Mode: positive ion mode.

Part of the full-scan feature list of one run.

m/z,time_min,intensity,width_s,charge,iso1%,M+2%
132.082,2.33,2.8e5,2,1,8,-
188.320,2.33,2.4e5,3,1,3,-
142.066,2.33,2.2e5,2,-,-,-
130.066,2.33,1.4e5,2,1,13,-
227.078,2.33,1.0e5,3,-,-,-
160.079,2.33,9.2e4,2,1,8,-
689.168,2.33,8.3e4,2,1,29,-
91.054,2.33,4.5e4,2,1,7,-
188.462,2.33,4.0e4,2,-,-,-
485.356,2.33,3.2e4,2,1,24,-
146.342,2.33,3.2e4,2,-,-,-
189.973,2.33,3.0e4,2,-,-,-
651.225,2.33,2.9e4,2,1,33,-
284.071,2.33,2.7e4,3,1,15,-
228.134,2.34,1.3e5,2,-,-,-
289.052,2.34,7.9e4,3,1,14,3
205.097,2.35,1.7e5,3,1,10,-
143.998,2.39,6.7e4,38,-,-,-
261.147,2.42,3.7e5,3,-,-,-
262.146,2.42,3.3e4,2,1,12,-
132.102,2.42,2.7e4,2,1,7,-
158.097,2.44,3.4e5,2,1,9,-
305.158,2.44,7.1e4,2,1,8,-
155.155,2.45,1.8e5,2,1,8,-
294.134,2.49,6.7e4,2,1,14,-
269.126,2.51,5.4e4,2,1,12,-
214.918,2.52,1.1e6,1,-,-,-
84.959,2.52,9.4e5,1,-,-,-
186.923,2.52,2.2e5,1,-,-,-
344.877,2.52,2.0e5,2,-,-,-
232.928,2.52,1.0e5,1,-,-,-
298.043,2.52,6.3e4,2,-,-,-
279.095,2.52,6.2e4,2,-,-,-
88.952,2.52,3.0e4,1,-,-,-
510.585,2.53,1.8e5,2,3,75,-
523.234,2.53,2.6e4,2,3,72,-
295.130,2.54,1.7e5,2,1,13,1
195.089,2.54,4.4e4,2,-,-,-
349.184,2.56,5.6e4,2,1,13,-
327.200,2.56,2.5e4,2,1,15,-
153.997,2.58,4.7e4,2,-,-,-
172.007,2.58,4.4e4,2,1,7,-
255.955,2.59,2.6e4,2,-,-,-
316.212,2.62,2.2e5,2,1,13,1
442.592,2.62,2.7e4,2,3,72,-
181.097,2.63,2.9e4,2,1,9,-
285.207,2.64,9.5e4,1,2,31,-
357.248,2.64,2.8e4,2,1,17,5
393.208,2.66,3.9e4,2,1,15,-
543.616,2.69,2.9e4,2,3,89,-
377.145,2.69,2.6e4,2,1,19,-
432.278,2.75,3.6e4,2,1,14,4
437.235,2.75,3.1e4,2,1,19,4
599.389,2.76,2.8e4,2,1,32,-
397.227,2.78,5.7e4,2,2,41,-
327.074,2.78,4.3e4,2,1,10,49
253.118,2.80,3.8e4,2,-,-,-
204.125,2.82,3.9e4,2,1,11,-
243.133,2.82,3.3e4,2,1,13,-
429.730,2.82,3.0e4,2,-,-,-
578.307,2.82,1.4e5,2,3,93,-
433.982,2.82,6.1e4,2,2,47,-
434.235,2.82,5.9e4,2,-,-,-
429.482,2.82,3.0e4,2,2,44,-
476.307,2.84,2.9e4,2,1,19,-
625.666,2.87,2.9e4,2,3,108,-
469.750,2.87,8.1e4,2,1,2,-
469.501,2.87,7.6e4,2,2,43,-
469.999,2.87,4.1e4,3,-,-,-
625.660,2.87,3.1e4,3,3,99,-
393.203,2.88,8.2e4,2,2,41,-
393.452,2.88,7.2e4,2,-,-,-
523.937,2.88,4.3e4,3,3,87,-
523.932,2.89,3.2e4,3,3,117,-
97.992,2.90,5.0e4,100,-,-,-
532.620,2.94,2.9e4,2,3,95,-
448.213,2.95,7.1e4,1,3,71,-
183.187,3.00,5.3e4,2,1,10,-
214.918,3.02,1.1e6,1,1,4,-
84.959,3.02,9.1e5,1,-,-,-
186.923,3.02,2.1e5,2,-,-,-
232.928,3.02,1.0e5,1,-,-,-
279.095,3.02,6.1e4,2,1,2,-
298.043,3.02,5.8e4,2,-,-,-
88.952,3.02,2.6e4,2,-,-,-
179.065,3.03,8.1e4,3,1,9,3
283.096,3.03,2.8e4,4,-,-,-
142.052,3.04,2.8e4,2,-,-,-
258.215,3.07,6.4e4,3,1,6,-
515.419,3.07,2.7e4,2,1,25,-
423.573,3.10,3.0e4,2,3,67,-
505.591,3.10,2.5e4,2,3,68,-
470.762,3.12,4.0e4,2,2,49,-
713.687,3.15,4.8e4,2,3,121,-
229.142,3.15,3.4e4,6,1,12,-
239.088,3.15,5.3e4,3,1,10,-
182.191,3.17,2.6e6,2,1,14,1
182.435,3.17,6.2e4,2,-,-,-
241.105,3.18,2.9e4,2,1,9,-
477.306,3.19,3.2e4,2,2,51,-
120.080,3.19,3.3e4,2,1,9,-
192.102,3.19,3.2e4,2,1,10,-
430.243,3.21,4.4e4,2,1,21,-
232.169,3.25,1.1e5,2,1,14,-
174.129,3.25,6.9e4,2,1,12,-
259.203,3.26,2.5e4,3,1,13,-
308.175,3.32,1.6e5,2,1,17,-
185.117,3.33,4.0e5,2,1,6,1
247.086,3.33,8.1e4,3,1,9,-
726.916,3.39,1.2e5,2,2,45,-
726.663,3.39,7.1e4,2,2,135,-
736.401,3.39,3.1e4,2,2,46,-
589.322,3.39,3.1e4,2,-,-,-
744.673,3.41,1.7e5,2,2,51,-
744.929,3.41,1.5e5,2,-,-,-
744.426,3.41,9.5e4,2,1,32,-
603.534,3.41,4.4e4,2,-,-,-
603.735,3.41,3.5e4,2,-,-,-
753.909,3.41,2.5e4,2,-,-,-
754.161,3.41,4.9e4,2,-,-,-
754.409,3.41,3.9e4,2,-,-,-
603.332,3.41,2.8e4,2,1,19,-
214.918,3.52,9.7e5,1,1,4,-
84.959,3.52,8.5e5,1,-,-,-
186.923,3.52,1.8e5,1,-,-,-
344.877,3.52,1.7e5,3,-,-,-
232.928,3.52,9.0e4,2,-,-,-
279.095,3.52,5.2e4,1,-,-,-
298.043,3.52,3.8e4,2,-,-,-
362.888,3.52,2.6e4,3,-,-,-
171.151,3.54,1.7e6,3,1,8,-
193.131,3.54,1.4e5,3,1,8,-
218.212,3.54,8.4e4,2,1,10,-
171.386,3.54,3.2e4,2,-,-,-
255.101,3.54,3.1e4,3,-,-,-
233.080,3.62,2.0e5,2,1,9,-
142.977,3.67,3.5e4,269,-,-,-
214.918,4.01,1.0e6,1,1,4,-
84.959,4.01,9.3e5,1,-,-,-
344.877,4.01,1.9e5,2,-,-,-
232.928,4.01,1.0e5,1,-,-,-
279.094,4.01,6.1e4,2,1,15,-
298.043,4.01,4.6e4,1,-,-,-
471.183,4.21,2.5e4,3,1,19,-
246.244,4.27,1.3e5,2,1,13,-
479.143,4.27,3.8e4,6,1,18,107
187.127,4.28,1.5e6,3,1,9,3
435.167,4.28,2.6e5,5,1,20,46
465.140,4.28,4.6e4,2,1,23,63
470.136,4.28,3.7e4,3,1,43,83
88.022,4.28,3.5e4,3,-,-,-
187.373,4.28,2.9e4,2,-,-,-
353.230,4.31,4.0e4,3,1,19,-
261.110,4.32,7.8e4,3,1,11,-
199.181,4.35,8.0e5,2,1,9,1
221.163,4.35,8.3e4,3,1,10,-
261.110,4.39,2.3e5,3,1,11,-
130.966,4.44,2.9e4,101,-,-,-
214.918,4.51,1.1e6,1,1,4,-
84.959,4.51,9.4e5,1,-,-,-
344.878,4.51,1.9e5,2,-,-,-
232.928,4.51,9.6e4,2,-,-,-
279.094,4.51,5.1e4,2,-,-,-
298.044,4.51,4.3e4,1,-,-,-
158.154,4.66,1.2e5,3,1,8,-
271.188,4.70,3.3e4,3,1,12,-
225.195,4.72,4.4e4,3,-,-,-
369.106,4.80,1.2e5,3,1,15,2
355.263,4.83,4.6e4,3,1,22,-
265.106,4.84,4.8e4,3,1,11,-
309.132,4.86,1.7e5,2,1,11,1
274.276,4.89,3.9e5,2,1,13,1
299.183,4.90,3.8e4,3,1,13,-
230.246,4.92,2.9e4,3,1,16,-
290.271,4.95,9.7e4,2,1,15,2
214.918,5.01,9.2e5,1,1,4,-
84.959,5.01,7.8e5,1,-,-,-
186.923,5.01,1.8e5,2,-,-,-
344.878,5.01,1.7e5,2,-,-,-
232.929,5.01,8.5e4,1,-,-,-
279.094,5.01,4.9e4,2,-,-,-
298.043,5.01,3.4e4,1,-,-,-
125.987,5.02,1.9e5,150,-,-,-
200.236,5.06,5.2e4,3,1,14,-
200.239,5.06,5.1e4,3,1,15,-
537.204,5.10,6.9e4,5,1,20,8
215.159,5.11,7.9e5,3,1,11,4
491.229,5.11,2.9e5,4,1,21,49
526.197,5.11,3.3e4,2,1,25,81
242.285,5.11,2.3e5,2,1,13,-
535.205,5.12,6.4e4,5,1,20,-
214.252,5.15,6.0e4,3,-,-,-
230.249,5.21,3.2e4,3,1,16,-
158.027,5.28,2.7e4,137,-,-,-
174.129,5.32,2.2e5,3,1,9,-
158.097,5.32,4.0e4,2,1,16,-
387.323,5.33,5.6e4,3,1,20,3
459.249,5.45,4.5e5,3,1,19,2
475.221,5.45,9.6e4,3,1,19,7
413.337,5.47,7.0e4,3,1,21,3
